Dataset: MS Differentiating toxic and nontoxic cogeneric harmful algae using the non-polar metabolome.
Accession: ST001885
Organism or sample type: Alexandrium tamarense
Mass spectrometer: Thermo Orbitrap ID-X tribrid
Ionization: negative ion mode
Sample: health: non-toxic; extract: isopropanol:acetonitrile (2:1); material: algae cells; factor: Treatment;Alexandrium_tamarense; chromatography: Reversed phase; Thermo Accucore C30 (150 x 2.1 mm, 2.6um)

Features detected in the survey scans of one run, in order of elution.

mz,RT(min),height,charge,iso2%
431.016,3.99,8.4e4,-,-
1757.055,3.99,8.0e4,-,-
1077.599,3.99,7.6e4,1,-
883.848,4.00,2.1e5,1,-
951.507,4.00,1.4e5,1,-
717.495,4.00,1.0e5,-,-
981.487,4.00,9.5e4,-,-
1173.714,4.00,9.3e4,1,-
418.996,4.00,7.7e4,-,-
784.574,4.01,3.6e5,1,17
712.492,4.01,2.0e5,1,-
786.529,4.01,9.7e4,-,-
725.482,4.01,9.1e4,-,-
715.500,4.01,8.1e4,-,-
700.492,4.02,2.0e5,-,-
1638.131,4.02,1.9e5,1,74
911.482,4.02,1.9e5,1,-
1409.959,4.02,1.8e5,1,-
988.519,4.02,1.7e5,1,-
699.465,4.02,1.4e5,1,-
913.586,4.02,1.2e5,-,-
486.428,4.03,1.9e5,1,-
949.570,4.03,1.7e5,1,-
648.453,4.03,1.7e5,-,-
917.544,4.03,1.6e5,1,-
914.598,4.03,1.1e5,-,-
1394.965,4.03,7.9e4,-,-
687.557,4.03,7.8e4,-,-
951.549,4.03,7.5e4,-,-
969.524,4.04,3.3e5,1,22
717.437,4.04,9.4e4,-,-
850.568,4.04,8.2e4,-,-
537.426,4.04,3.5e5,1,-
1548.119,4.04,1.3e5,1,58
1080.933,4.05,4.9e5,1,18
839.514,4.05,2.3e5,1,-
761.498,4.05,1.5e5,-,-
1621.186,4.05,1.5e5,1,92
1712.188,4.06,2.1e5,1,60
561.419,4.06,1.2e5,-,-
